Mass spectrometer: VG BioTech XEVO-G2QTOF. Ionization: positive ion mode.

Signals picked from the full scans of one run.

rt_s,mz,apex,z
61,144.104,7.7e1,-
169,691.184,1.2e2,-
185,559.120,3.6e2,-
185,409.036,9.7e1,-
185,163.039,8.7e2,-
185,764.118,1.4e2,-
185,409.019,1.0e2,-
186,560.113,9.6e1,-
193,594.243,3.7e2,-
193,594.264,2.7e2,-
193,595.258,1.6e2,-
201,89.039,1.0e2,-
203,145.026,1.3e2,-
204,163.038,1.9e3,-
230,151.110,1.4e2,-
302,481.181,5.2e1,-
303,607.154,6.1e2,-
303,509.178,3.0e2,-
303,527.175,8.9e1,-
308,491.172,6.6e1,-
314,159.075,6.5e1,-
316,591.154,1.1e3,-
316,493.193,3.9e2,-
317,511.206,4.0e2,-
319,493.172,5.6e1,-
329,509.182,9.4e1,-
331,527.171,6.0e1,-
332,546.217,8.2e1,-
332,545.220,1.0e2,-
349,483.201,1.5e3,-
349,1137.363,1.3e3,1
349,1022.385,1.6e2,-
350,1138.326,2.6e2,-
350,1040.395,1.7e2,-
350,609.164,1.4e2,-
350,1040.362,7.4e1,-
352,1139.389,2.1e2,-
352,1039.419,1.2e2,-
352,484.179,4.2e1,-
353,485.200,1.1e2,-
396,449.194,6.6e1,-
396,494.186,1.7e2,-
398,493.189,7.2e2,-
398,476.171,3.7e1,-
399,495.198,5.6e1,-
655,147.932,1.1e2,-
695,142.118,1.1e2,-
696,101.069,7.1e1,-
703,101.072,7.9e1,-
723,101.070,4.8e1,-
745,102.129,4.7e1,-
754,102.126,7.6e1,-
759,102.128,7.3e1,-
782,97.971,3.6e1,-
783,141.960,1.4e2,-
796,113.964,9.0e1,-
834,100.931,2.3e1,-
